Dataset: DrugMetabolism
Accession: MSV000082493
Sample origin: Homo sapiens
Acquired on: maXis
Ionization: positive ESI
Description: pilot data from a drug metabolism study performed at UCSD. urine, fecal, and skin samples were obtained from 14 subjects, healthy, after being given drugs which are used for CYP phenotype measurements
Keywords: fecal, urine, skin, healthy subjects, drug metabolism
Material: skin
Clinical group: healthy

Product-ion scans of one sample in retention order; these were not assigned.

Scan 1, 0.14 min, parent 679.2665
365.1365:999 337.1029:621 366.1374:225 338.1112:126 504.9137:82 547.2087:65 289.1326:54 610.9655:54 365.0625:49 338.1655:47 339.8491:42 394.9047:42 594.3907:42 285.0559:40

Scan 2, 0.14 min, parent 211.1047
149.0572:999 105.0293:279 106.0302:48 150.0614:41 175.1056:36 105.0828:35 166.9802:35 175.1513:35 97.9830:33 148.8453:33

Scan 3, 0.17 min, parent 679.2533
365.1362:999 337.1066:579 366.1362:262 338.1076:240 233.0910:88 367.1786:72 573.6086:57 599.9908:57 577.2130:52 458.0270:48 582.4698:48 318.9403:47 223.0567:42 622.0001:40

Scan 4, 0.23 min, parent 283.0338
192.0548:999 183.0488:573 193.0559:316 281.0690:305 161.0273:220 201.0542:177 156.0760:170 200.0437:166 143.0157:155 209.0495:125 204.0417:124 155.0228:122 191.0355:122 263.0663:119

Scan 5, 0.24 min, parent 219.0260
219.0269:999 209.0477:117 116.0632:86 86.0926:83 161.0222:81 148.0585:77 163.0303:68 128.9987:64 201.0855:64 109.1022:59 173.1308:58 130.0471:56 201.0398:56 198.0447:55

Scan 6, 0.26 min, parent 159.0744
159.0739:999 113.0672:563 114.0498:121 149.0262:90 131.0207:83 113.0166:65 121.0320:57 140.0367:54 116.0771:52 132.9721:47 140.9975:46 130.9720:42 149.9692:42 153.0061:42

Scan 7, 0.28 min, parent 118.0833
118.0834:999 98.0058:57 83.0293:55 116.0669:53 99.0406:51 107.0152:44

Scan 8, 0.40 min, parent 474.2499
132.0997:999 163.0744:394 86.0902:179 338.1065:156 337.1086:114 256.9575:88 182.0817:79 213.0248:79 85.0257:65 215.0911:65 221.0603:65 190.9646:63 143.1029:61 277.1700:61

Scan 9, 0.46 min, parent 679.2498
365.1351:999 337.1069:489 366.1388:324 338.1039:191 206.0684:54 336.0540:54 337.2506:45 549.0975:45 355.0569:41 309.0016:40 316.1337:40 163.0559:38 339.0850:38 264.8596:37

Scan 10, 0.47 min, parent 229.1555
229.1538:999 149.0548:167 184.0616:111 142.0794:107 211.0947:46 167.0661:43 107.0422:29 124.0312:28 162.9645:28 172.9490:28 105.0726:26 105.0300:25 191.0219:25 189.0083:24

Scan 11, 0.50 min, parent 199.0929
139.0352:999 75.0283:809 126.0512:666 137.0232:618 158.9615:523 185.0142:500 128.9416:476 169.0896:476 142.9778:452 168.0653:452 130.9996:428 181.0895:404

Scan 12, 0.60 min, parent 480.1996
166.0854:999 120.0760:305 337.1035:149 167.0884:134 121.0820:93 149.0638:87 303.0931:60 239.0302:54 301.9854:49 241.1070:47 267.1685:47 449.1365:47 303.0428:45 129.0857:44

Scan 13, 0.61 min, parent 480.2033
166.0850:999 120.0774:375 167.0907:276 337.1012:139 201.0815:93 149.0552:81 157.0842:70 241.1105:68 308.0885:64 345.0842:64 103.0318:60 278.0413:60 191.0319:56 163.0353:52

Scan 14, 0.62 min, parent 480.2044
166.0845:999 337.1096:134 167.0853:113 120.0787:86 149.0578:85 285.0710:59 362.0825:47 308.0112:46 269.1342:45 317.1306:42 338.1090:41 157.0491:38 418.1709:37 386.8728:34

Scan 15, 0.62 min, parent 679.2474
365.1371:999 337.1039:308 338.1093:120 366.1369:100 368.0227:63 365.0486:52 364.9686:45 319.1101:40 367.1468:38 440.0365:38 443.0883:38 580.7487:38 349.9636:36 353.0742:32

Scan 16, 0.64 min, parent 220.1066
176.1174:999 220.1054:478 177.1210:271 95.0562:157 173.1296:73 191.0360:71 188.0372:69 86.0914:55 214.0184:55 209.0759:51 175.1659:49 201.1260:47 105.0298:43 123.0309:43

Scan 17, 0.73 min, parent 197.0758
197.0762:999 137.0611:184 138.0416:92 119.9486:71 161.0560:68 113.0548:65 150.0909:62 190.9528:62 107.0459:59 181.0918:59 151.0404:54 105.0249:48

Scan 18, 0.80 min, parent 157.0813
157.0812:999 97.0241:118 111.0791:111 124.9969:102 95.0777:85 133.9751:85 128.9508:82 99.0414:79 140.9157:56 116.9900:52

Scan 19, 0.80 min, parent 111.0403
111.0425:999 106.0110:168 99.0088:99 99.9435:63 88.9520:53

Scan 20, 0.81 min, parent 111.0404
111.0405:999 96.0064:109 86.9956:79 97.0061:70

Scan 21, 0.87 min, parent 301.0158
221.0580:999 223.0510:211 186.0866:198 301.0154:178 222.0622:146 185.0745:95 157.0807:88 255.0641:58 219.0426:56 263.0577:55 226.9726:51 226.9541:49 128.0229:43 148.0726:42

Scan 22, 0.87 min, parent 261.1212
143.0962:999 194.0475:526 227.1618:473 257.0074:473 238.8854:456 201.1084:420 214.9261:420 251.9855:420 191.0346:386 207.0752:386 175.1099:368 215.1049:350 99.0439:333 225.1390:333

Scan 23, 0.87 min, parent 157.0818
157.0817:999 137.0219:135 124.9990:100 88.0172:82 132.9724:66 128.9512:62 112.0721:50 138.0261:46 141.0591:46 143.0159:36

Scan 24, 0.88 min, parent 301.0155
221.0573:999 186.0888:260 222.0594:210 223.0505:151 185.0766:117 204.0301:96 275.1018:47 204.0740:46 81.0618:43 176.0500:41 85.0995:38 203.1128:38 266.9822:38 273.1324:38

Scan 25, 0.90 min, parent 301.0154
221.0572:999 223.0524:171 222.0588:118 301.0129:113 186.0893:108 185.0812:86 204.0333:70 299.1223:45 221.0281:44 187.0956:38 143.9423:30 157.0856:29 190.9696:24 169.0582:22

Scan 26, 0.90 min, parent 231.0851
215.0947:999 151.0604:600 199.9880:446 92.9752:430 203.0764:430 195.1409:415 223.0466:400 189.9771:369 197.0528:369 146.9595:354 162.0059:354 180.0726:323 197.0078:323 213.1109:292

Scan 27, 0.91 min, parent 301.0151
221.0592:999 186.0897:337 301.0158:272 223.0536:199 222.0609:141 185.0789:127 204.0308:41 220.0542:41 206.9774:37 224.0584:36 163.0367:33 248.9514:28 249.1902:28 231.9613:27

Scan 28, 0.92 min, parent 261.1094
261.1084:999 214.0945:139 243.1339:130 230.1371:63 149.0103:55 233.0412:52 110.0679:50 176.0549:50 228.9513:50 239.0484:50 170.0303:48 172.9495:46 146.0758:44 147.0772:44

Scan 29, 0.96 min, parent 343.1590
163.0721:999 105.0289:288 164.0767:106 341.1823:95 341.2672:92 278.9416:73 149.0539:70 243.0755:62 117.0744:59 179.0038:59 191.0270:59 228.9752:57 237.1069:57 263.0422:55

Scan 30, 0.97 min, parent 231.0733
135.0885:999 112.0785:878 139.0268:848 179.9653:757 99.0376:727 89.9365:697 221.0059:697 181.9516:666 221.0658:666 222.0572:666 138.0558:606 113.0239:575 126.0910:484 135.0123:484

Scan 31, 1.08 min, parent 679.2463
365.1384:999 366.1371:529 337.1038:517 338.1093:127 367.1461:73 235.0499:67 483.9431:67 339.1036:64 426.8992:59 629.0098:45 365.0739:42 428.0577:41 468.9420:41 649.8556:41

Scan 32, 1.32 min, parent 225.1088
225.1082:999 153.0284:109 151.1066:86 189.0529:81 167.0671:78 208.0606:75 213.9732:75 178.1150:72 135.9417:64 169.1125:64 223.0899:64 149.0088:61 197.0130:56 217.0292:53

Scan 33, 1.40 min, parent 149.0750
105.0327:999 139.0287:184 121.0620:161

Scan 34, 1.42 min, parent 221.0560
221.0581:999 166.0557:140 186.0874:123 180.0330:89 204.0637:85 179.0163:75 187.0941:72 159.9708:65 185.0830:65 105.0422:58

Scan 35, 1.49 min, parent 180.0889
180.0869:999 171.0856:905 161.0569:135 157.0503:111 162.0761:108 143.1067:97 121.1032:94 146.9801:83 155.0364:80 157.9748:69 158.9742:59 99.0403:55 178.0616:55

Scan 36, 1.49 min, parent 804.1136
183.0973:999 644.0071:158 184.0977:127 529.9667:52 438.9840:40 183.0175:39 666.7977:39 166.0798:38 749.8017:38 287.0017:36 628.9637:35 639.5453:35 180.0857:33 730.8400:33

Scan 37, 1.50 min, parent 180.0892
171.0845:999 180.0881:801 172.0825:87 127.0010:63 84.0411:61 156.9962:59 139.9584:56 177.0332:52 144.0579:50 143.1069:48 83.0432:46 103.0371:46 83.0709:43 125.0925:43

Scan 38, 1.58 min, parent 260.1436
180.0894:999 171.0840:595 143.1032:296 132.1002:274 86.0916:220 235.0806:216 125.0931:173 231.0307:173 243.0956:159 126.0960:137 143.1246:137 105.0342:123 176.9822:108 234.9686:94

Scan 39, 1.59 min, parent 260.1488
180.0893:999 143.1038:519 171.0852:304 125.0916:263 132.0974:143 198.1137:143 86.0891:135 217.0258:135 124.1147:121 175.9718:110 213.0333:110 126.1046:102 194.9733:95 225.0084:95

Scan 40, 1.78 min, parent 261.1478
132.0987:999 261.1446:730 86.0911:530 236.9958:261 132.0759:252 205.0804:235 244.1452:235 99.0534:226 217.0641:226 250.0736:200 133.0953:182 231.0326:182 190.0155:174 230.0587:174

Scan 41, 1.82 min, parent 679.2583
365.1360:999 337.1005:328 366.1399:187 338.1125:112 442.1053:37 622.0245:37 574.0537:36 337.0430:34 354.1196:34 474.0163:33 233.0741:32 477.0673:32 585.1294:32 300.8318:29

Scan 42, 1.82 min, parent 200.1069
200.1051:999 140.0435:117 165.0982:93 95.0446:91 181.0479:88 113.0926:78 141.9518:67 155.0698:67 125.0204:65 158.9616:62 189.0659:60 106.9889:57 171.0301:57 127.0738:54

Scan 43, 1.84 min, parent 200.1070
200.1064:999 180.0520:93 146.9586:90 108.0477:82 161.0149:79 176.9648:79 123.0425:76 178.0164:71 173.0787:68 140.0401:63 159.0122:57 181.0862:57 116.9598:55 175.9918:55

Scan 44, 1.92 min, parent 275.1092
275.1103:999 259.1135:121 157.0884:80 186.9225:67 203.0603:58 212.1275:58 131.9719:56 200.0510:56 128.0863:54 217.0525:52 258.1704:52 205.0589:47 241.1033:47 273.1331:47

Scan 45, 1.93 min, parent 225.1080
225.1097:999 213.9819:110 85.0553:76 184.0253:74 195.0665:72 137.0228:67 209.1517:67 207.0999:65 209.1711:58 202.9648:56 208.0672:54 111.0670:52 143.1020:49 149.0913:49

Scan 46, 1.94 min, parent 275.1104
275.1092:999 259.1190:115 138.0416:89 131.0308:64 173.0513:64 130.9743:62 240.1306:60 273.1079:56 200.1152:52 118.9418:50 232.1414:46 217.1042:42 246.9760:40 220.1289:38

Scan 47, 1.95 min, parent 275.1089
275.1112:999 259.1150:81 232.1432:79 81.0654:62 210.0897:62 173.0941:55 138.0526:53 180.0762:51 123.1143:49 141.0964:49 234.0364:49 198.1176:47 246.1472:47 252.9078:47

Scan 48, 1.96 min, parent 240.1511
89.0553:999 133.0829:537 177.1109:201 163.0760:120 151.0949:119 223.1340:80 195.1219:70 105.0298:62 163.0539:49 222.0622:47 134.0841:45 99.0079:39 107.0696:38 179.0706:37

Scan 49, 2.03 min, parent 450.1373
303.0897:999 291.0848:371 304.0884:290 151.0390:132 147.0424:125 241.0968:111 415.0059:111 296.0981:108 102.0513:105 193.0504:98 347.6552:98 433.0468:98 243.1088:95 87.0378:88

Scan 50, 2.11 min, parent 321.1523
321.1515:999 303.1410:530 304.1432:106 319.1349:94 212.0887:11 233.0692:11

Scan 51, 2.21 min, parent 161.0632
161.0625:999 148.0530:165 126.0415:149 139.0502:98 147.0452:54 102.9651:46 113.0321:40 134.9708:35 105.0287:22

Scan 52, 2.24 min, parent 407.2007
347.1691:999 185.0746:192 225.0835:167 151.0346:156 249.0749:139 233.0761:122 168.0696:117 369.1214:114 157.1010:109 167.0636:109 296.1416:103 387.1110:97 171.0991:95 213.0749:89

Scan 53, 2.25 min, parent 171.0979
171.0979:999 125.0935:159 153.0849:88 155.0313:55 134.9960:51 107.0763:46 119.0020:46 147.0467:42 153.0602:42 169.0231:42 147.0632:40 81.0654:37 115.0369:36 127.0291:36

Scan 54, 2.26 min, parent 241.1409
241.1412:999 105.0280:125 215.0228:80 207.1400:78 219.0294:78 145.0508:72 123.1204:68 177.0900:66 239.1285:66 143.0686:65 222.1076:61 87.0365:55 137.1229:55 225.1453:55

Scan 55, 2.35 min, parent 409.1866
409.1869:999 391.1933:198 407.1860:78 392.1957:26 368.2227:23 173.0974:21 203.0515:19 193.1286:18 247.0844:18 407.2233:18 112.1114:18 123.0457:18 314.0724:18 204.0543:17

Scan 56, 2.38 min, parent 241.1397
241.1416:999 126.0536:219 223.1079:201 164.0768:76 123.0806:62 97.0595:50 139.0756:50 177.1102:48 223.1724:46 129.0972:42 132.1105:42 83.8661:40 231.0859:38 147.0366:36

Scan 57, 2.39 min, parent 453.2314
453.2310:999 435.2226:131 409.1752:94 436.2183:30 241.1402:22 167.0705:21 177.0526:20 451.2150:18 352.0957:15 268.0871:14 267.1264:12 209.0749:12 233.0791:11 151.0340:11

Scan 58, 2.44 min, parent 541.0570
271.0313:999 479.2453:344 156.0098:333 283.1518:248 181.0482:117 272.0362:105 539.2812:89 480.2471:57 273.0302:56 267.1626:50 271.1146:44 157.0157:40 284.1491:37 269.1385:35

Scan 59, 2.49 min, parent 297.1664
297.1693:999 295.1552:131 181.0477:99 175.1128:82 176.9987:80 203.0323:78 143.0913:68 262.1393:68 257.2471:67 250.1106:65 261.0700:65 295.1093:63 109.0573:61 261.1207:61

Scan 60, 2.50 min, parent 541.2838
541.2841:999 337.1046:187 225.1090:141 539.1841:126 497.2287:108 523.2764:107 283.1486:98 249.1118:80 267.1518:67 539.2599:57 500.3047:44 297.1619:39 284.1508:36 338.1289:35
